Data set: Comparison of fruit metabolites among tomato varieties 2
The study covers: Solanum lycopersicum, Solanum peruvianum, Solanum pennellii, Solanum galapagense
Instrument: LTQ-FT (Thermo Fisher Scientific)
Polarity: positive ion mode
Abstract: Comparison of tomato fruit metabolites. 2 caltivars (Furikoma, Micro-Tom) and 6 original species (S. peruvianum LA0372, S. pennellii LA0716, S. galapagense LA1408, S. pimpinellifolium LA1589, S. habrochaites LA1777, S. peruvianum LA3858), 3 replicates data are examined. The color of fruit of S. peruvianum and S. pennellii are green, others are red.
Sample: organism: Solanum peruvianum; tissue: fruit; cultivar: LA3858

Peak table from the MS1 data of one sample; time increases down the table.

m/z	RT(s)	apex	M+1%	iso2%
459.760	1206	1.3e5	-	-
534.296	1208	4.7e5	52	-
594.390	1208	3.4e5	36	-
444.754	1208	3.1e5	-	-
594.380	1208	1.2e5	-	-
1050.481	1208	1.2e5	-	-
918.520	1208	1.1e5	-	-
535.280	1210	8.2e5	-	-
446.184	1210	4.3e5	-	-
533.262	1211	5.8e5	19	-
619.214	1211	3.3e5	23	-
540.767	1213	1.4e6	49	-
1080.537	1213	1.2e6	-	-
624.379	1213	1.0e6	35	-
462.325	1213	3.3e5	-	-
549.283	1213	2.8e5	-	-
1034.571	1213	1.6e5	-	-
1082.547	1213	1.5e5	-	-
337.187	1215	3.1e5	-	-
376.039	1219	3.0e5	14	-
560.765	1221	1.4e5	-	-
664.372	1221	1.3e5	-	-
445.173	1221	1.1e5	-	-
476.193	1223	6.4e5	17	-
555.284	1223	4.8e5	34	-
1106.553	1225	6.6e5	55	-
553.776	1225	6.1e5	50	-
650.395	1225	5.1e5	37	-
235.181	1225	3.4e5	-	-
378.037	1225	3.2e5	11	27
1109.572	1225	3.0e5	29	-
653.413	1225	2.2e5	-	-
624.416	1226	1.3e5	-	-
1080.574	1226	1.2e5	-	-
492.189	1226	1.1e5	-	-
810.423	1228	1.5e5	-	-
569.790	1228	1.3e5	-	-
668.403	1228	1.1e5	-	-
525.779	1230	4.2e5	-	-
594.406	1232	6.7e5	23	-
457.158	1232	6.2e5	12	-
1050.566	1232	5.9e5	53	-
1122.549	1234	3.6e6	65	-
561.774	1234	2.8e6	63	-
666.391	1234	2.2e6	37	-
749.036	1234	1.6e6	-	-
517.785	1234	1.5e6	50	-
578.411	1234	1.2e6	-	-
1052.583	1234	5.9e5	-	-
749.705	1234	5.1e5	-	-
720.044	1234	4.4e5	-	-
1034.575	1234	2.2e5	-	-
570.289	1234	1.5e5	38	-
562.268	1234	1.4e5	51	-
744.043	1238	5.9e5	110	-
652.400	1238	3.9e5	53	9
295.104	1238	1.7e5	-	-
1108.572	1239	7.5e6	64	22
554.784	1239	6.5e6	60	-
652.411	1239	6.2e6	38	6
457.159	1239	1.3e6	6	-
554.776	1239	8.4e5	74	-
490.358	1239	6.1e5	21	-
563.300	1239	5.1e5	37	-
473.759	1239	3.8e5	-	-
814.474	1239	3.6e5	-	-
946.521	1239	2.3e5	-	-
619.216	1239	2.1e5	-	-
1110.086	1239	1.9e5	-	-
473.754	1239	1.1e5	-	-
490.353	1239	1.0e5	-	-
555.773	1239	1.0e5	-	-
594.408	1241	3.2e5	-	-
560.768	1241	2.1e5	-	-
720.384	1241	1.8e5	-	-
664.377	1241	1.2e5	-	-
1050.569	1243	4.0e5	52	-
525.783	1243	2.5e5	63	-
976.526	1243	1.7e5	-	-
668.407	1245	1.9e5	30	-
724.826	1245	1.4e5	-	-
992.494	1245	1.0e5	-	-
378.037	1249	3.5e5	11	-
376.039	1249	3.1e5	-	-
561.766	1256	1.1e6	52	-
1122.489	1256	6.0e5	59	27
480.748	1256	3.1e5	-	-
666.406	1256	1.9e5	-	-
749.341	1256	1.8e5	-	-
666.371	1256	1.7e5	-	-
295.104	1256	1.7e5	-	-
667.374	1256	1.4e5	-	-
754.714	1256	1.3e5	-	-
495.754	1256	1.2e5	-	-
1122.548	1258	7.8e6	64	19
561.774	1258	6.5e6	60	-
666.390	1258	5.9e6	39	7
748.702	1258	3.8e6	111	-
1123.057	1258	1.9e6	26	-
457.159	1258	9.6e5	10	-
504.337	1258	5.2e5	26	-
570.290	1258	3.2e5	-	-
828.450	1258	2.4e5	-	-
960.497	1258	2.2e5	69	-
376.041	1260	3.0e5	-	-
531.762	1263	1.9e5	-	-
606.367	1263	1.7e5	-	-
1062.521	1265	1.8e5	-	-
1359.657	1265	1.5e5	67	-
448.213	1267	2.1e5	-	-
702.811	1269	2.8e5	70	-
948.466	1269	2.3e5	-	-
235.181	1271	3.6e5	-	-
554.782	1271	2.5e5	50	-
652.408	1271	1.0e5	-	-
1046.558	1277	4.9e5	53	-
523.781	1277	2.0e5	49	-
590.407	1277	1.9e5	-	-
252.087	1278	1.5e5	-	-
448.212	1280	3.7e5	16	-
505.135	1285	5.1e5	20	-
951.484	1285	4.7e5	47	12
592.386	1289	1.2e5	32	-
724.823	1291	1.4e5	69	-
1122.578	1293	1.9e5	60	-
561.790	1293	1.7e5	54	-
666.425	1293	1.7e5	30	-
1048.539	1293	1.4e5	43	23
376.039	1297	3.5e5	-	-
810.420	1297	1.6e5	102	-
378.036	1299	3.5e5	13	29
507.151	1303	6.1e5	24	-
715.817	1303	1.0e5	-	-
1090.551	1304	1.8e5	53	-
545.777	1304	1.7e5	54	-
634.398	1304	1.5e5	-	-
737.416	1306	2.4e5	41	-
235.181	1308	3.8e5	-	-
1106.544	1308	1.0e5	106	-
462.192	1310	1.3e5	-	-
525.288	1312	1.5e5	68	-
1032.547	1314	3.0e6	61	20
576.392	1314	1.9e6	16	5
516.774	1314	1.7e6	51	-
457.158	1314	3.8e5	-	-
414.339	1314	1.7e5	-	-
715.821	1315	3.6e5	65	-
974.484	1315	2.7e5	30	-
576.381	1315	2.1e5	18	-
1032.505	1315	2.1e5	36	19
516.765	1315	1.7e5	43	-
519.153	1317	3.2e5	-	-
1064.581	1319	6.4e5	57	-
532.790	1319	6.2e5	51	-
547.277	1320	1.5e5	77	-
1092.572	1322	4.3e6	62	22
546.785	1322	4.1e6	57	-
636.414	1322	3.4e6	39	6
728.718	1322	7.4e5	105	-
546.776	1322	6.0e5	20	-
555.300	1322	3.6e5	-	-
474.362	1322	2.8e5	-	-
798.475	1322	1.8e5	-	-
960.529	1327	1.0e6	49	-
526.296	1327	3.3e5	-	-
1114.052	1327	2.0e5	-	-
518.283	1329	4.1e6	15	-
579.410	1329	2.5e6	22	-
578.395	1331	7.6e5	26	-
872.520	1331	6.8e5	42	-
436.758	1331	6.5e5	56	-
295.104	1331	3.4e5	-	-
1034.490	1331	3.4e5	44	-
619.218	1331	3.2e5	-	-
539.612	1331	2.3e5	-	-
539.622	1331	1.9e5	-	-
696.049	1331	1.6e5	-	-
436.751	1331	1.3e5	-	-
451.761	1331	1.3e5	-	-
325.115	1331	1.3e5	-	-
1034.570	1333	2.7e7	64	18
517.785	1333	1.7e7	7	-
690.046	1333	1.5e7	115	-
578.410	1333	1.3e7	36	4
1035.078	1333	6.4e6	20	-
517.778	1333	3.4e6	36	-
690.368	1333	2.6e6	-	-
457.160	1333	2.5e6	11	-
416.357	1333	1.1e6	17	-
518.275	1333	6.9e5	42	-
690.356	1333	6.7e5	-	-
696.062	1333	5.9e5	65	-
740.472	1333	4.3e5	47	-
1036.552	1333	4.3e5	-	-
1125.102	1333	3.9e5	-	-
1124.099	1333	3.1e5	-	-
416.353	1333	2.4e5	-	-
451.765	1333	2.1e5	-	-
359.745	1333	2.0e5	-	-
416.348	1333	1.5e5	-	-
359.752	1333	1.4e5	-	-
458.159	1333	1.0e5	-	-
269.808	1335	1.1e5	-	-
710.054	1336	1.7e5	-	-
457.156	1338	5.6e5	-	-
546.785	1338	4.2e5	56	-
636.414	1338	4.0e5	-	-
740.461	1338	1.5e5	-	-
526.295	1340	3.9e5	43	-
235.181	1342	3.1e5	-	-
235.181	1347	3.3e5	-	-
450.228	1347	1.7e5	-	-
1004.546	1350	4.4e5	50	14
502.776	1350	2.2e5	40	-
489.140	1350	1.6e5	23	-
330.134	1352	8.6e5	19	-
1048.573	1354	1.1e5	-	-
235.181	1359	3.7e5	15	-
1134.540	1359	1.7e5	55	-
450.228	1361	2.0e5	14	-
380.033	1361	1.1e5	15	-
235.181	1362	3.2e5	18	-
1069.542	1364	7.6e5	116	-
617.319	1366	1.9e5	-	-
609.283	1370	3.1e5	32	-
457.156	1373	1.8e5	-	-
680.389	1375	1.5e5	27	-
1136.561	1377	3.5e6	62	22
568.781	1377	2.8e6	61	-
680.405	1377	2.6e6	38	8
758.044	1377	5.5e5	128	-
378.037	1377	3.0e5	-	-
609.287	1377	2.4e5	-	-
569.274	1377	1.9e5	-	-
487.756	1377	1.7e5	-	-
842.465	1377	1.2e5	-	-
592.423	1380	4.8e5	32	-
524.790	1380	4.6e5	55	-
1049.578	1382	4.5e5	27	-
235.181	1382	3.3e5	-	-
300.123	1382	1.3e5	-	-
519.152	1382	1.1e5	20	-
1085.993	1389	1.4e5	-	-
235.181	1394	3.8e5	14	-
551.176	1394	2.2e5	22	-
376.038	1396	3.9e5	15	-
235.181	1399	3.1e5	-	-
235.180	1402	3.6e5	-	-
521.165	1406	3.2e5	24	-
679.298	1407	2.9e5	34	-
330.134	1409	2.1e5	18	-
376.039	1422	3.5e5	-	-
1089.495	1424	1.5e5	-	-
1089.245	1424	1.1e5	124	-
235.180	1426	3.5e5	-	-
300.123	1427	2.4e5	18	-
235.181	1431	3.7e5	15	-
343.102	1431	1.8e5	15	-
235.180	1435	3.7e5	15	-
551.176	1435	1.2e5	24	-
380.033	1435	1.0e5	-	-
638.223	1442	1.2e5	33	-
608.212	1444	3.0e5	30	-
330.133	1452	4.6e5	19	-
608.212	1459	1.1e5	34	7
235.180	1464	3.3e5	-	-
235.180	1481	3.7e5	1	-
380.032	1483	1.1e5	-	-
235.181	1487	3.7e5	-	-
224.186	1500	1.4e5	11	-
207.159	1500	1.0e5	-	-
235.180	1503	3.5e5	-	-
224.186	1503	1.5e5	10	-
284.128	1506	1.5e5	17	-
235.181	1508	3.3e5	-	-
235.181	1513	3.5e5	15	-
235.180	1528	3.5e5	-	-
314.138	1533	3.8e5	18	-
235.180	1540	3.6e5	14	-
619.208	1540	2.3e5	19	-
965.459	1540	1.9e5	44	-
284.128	1545	1.7e5	19	-
284.128	1549	1.1e5	32	-
235.180	1556	3.5e5	14	-
314.138	1571	4.9e5	17	-
235.181	1574	3.4e5	-	-
235.180	1577	3.6e5	-	-
235.180	1592	3.5e5	-	-
380.032	1609	1.2e5	-	-
235.180	1611	3.6e5	16	-
235.181	1632	3.3e5	-	-
235.181	1640	3.2e5	18	-
235.180	1663	3.8e5	14	-
235.180	1674	3.4e5	-	-
235.181	1695	3.2e5	16	-
235.180	1703	3.5e5	-	-
235.180	1717	3.9e5	15	-
235.180	1732	3.6e5	2	-
235.180	1750	3.6e5	16	-
235.180	1770	3.6e5	-	-
380.032	1774	1.3e5	17	-
235.180	1776	3.7e5	-	-
235.181	1812	3.4e5	-	-
316.284	1822	8.6e5	-	-
235.180	1825	3.9e5	13	-
316.286	1827	1.0e5	-	-
380.032	1848	1.3e5	-	-
235.180	1856	3.9e5	14	-
318.300	1887	1.1e6	15	-
380.032	1887	1.3e5	15	-
235.180	1902	4.0e5	-	-
380.032	1910	1.3e5	-	-
235.180	1916	4.0e5	-	-
235.180	1924	3.8e5	-	-
380.032	1928	1.2e5	-	-
235.180	1950	4.3e5	15	-
380.033	1952	1.2e5	-	-
380.032	1977	1.4e5	-	-
228.196	1978	1.0e5	11	-
235.180	1989	4.2e5	-	-
235.180	1998	4.6e5	-	-
380.032	2002	1.4e5	-	-
235.181	2008	4.2e5	14	-
235.181	2025	4.1e5	2	-
235.180	2031	4.3e5	2	-
249.206	2040	2.5e5	8	-
249.206	2044	4.0e5	13	-
387.180	2044	1.6e5	26	-
266.232	2047	5.0e5	11	-
266.233	2056	2.6e5	22	-
235.180	2057	4.3e5	-	-
235.181	2060	3.6e5	-	-
254.089	2060	1.9e5	-	-
253.086	2064	3.4e6	2	1
253.085	2068	7.6e6	1	1
505.163	2068	1.2e6	32	5
254.089	2068	1.1e6	8	-
380.032	2068	1.5e5	-	-
476.277	2083	1.2e5	23	-
253.086	2084	2.5e5	-	-
380.032	2089	1.4e5	15	12
235.181	2105	4.5e5	-	-
235.181	2114	4.3e5	-	-
380.032	2117	1.4e5	16	-
235.180	2120	5.2e5	-	-
235.180	2131	5.4e5	13	-
376.038	2131	5.3e5	-	-
235.181	2143	4.5e5	-	-
235.180	2155	5.1e5	-	-
518.324	2157	2.3e5	23	-
235.180	2175	5.1e5	-	-
327.008	2175	1.2e5	10	105
376.039	2186	4.9e5	-	-
376.039	2193	4.6e5	-	-
235.181	2193	4.4e5	-	-
518.325	2198	1.4e5	30	-
376.039	2202	4.6e5	-	-
380.032	2205	1.5e5	-	-
478.293	2226	5.0e5	23	-
376.039	2228	4.6e5	-	-
235.180	2229	5.3e5	13	-
378.036	2236	5.0e5	14	-
376.038	2237	5.3e5	-	-
378.035	2239	5.4e5	13	-
235.180	2239	5.3e5	14	-
235.181	2246	5.1e5	-	-
376.039	2255	5.0e5	15	-
376.039	2265	4.7e5	-	-
235.181	2268	4.7e5	-	-
478.293	2268	3.0e5	20	-
415.212	2281	5.6e5	21	-
432.239	2281	1.9e5	24	-
846.444	2281	1.3e5	47	-
790.245	2281	1.1e5	34	89
1023.488	2283	1.2e5	60	21
376.038	2290	5.0e5	-	-
378.036	2295	5.0e5	-	-
758.570	2303	7.0e5	42	-
376.038	2305	5.9e5	14	103
380.033	2306	1.7e5	16	10
376.038	2322	5.2e5	-	-
378.035	2326	4.7e5	-	-
520.340	2328	8.0e5	25	3
520.332	2328	1.0e5	23	-
376.038	2335	5.7e5	-	-
235.181	2335	5.6e5	14	-
378.036	2340	5.3e5	-	-
235.181	2356	5.3e5	-	-
235.181	2365	5.8e5	-	-
378.035	2365	5.5e5	-	-
378.036	2372	4.9e5	-	-
235.181	2376	5.8e5	14	-
520.340	2379	5.4e5	24	3
378.035	2391	5.2e5	2	-
454.293	2396	3.8e5	22	-
378.035	2399	5.7e5	-	-
235.181	2402	6.0e5	-	-
311.222	2402	2.0e5	18	-
757.560	2404	1.1e5	-	-
378.036	2406	5.2e5	-	-
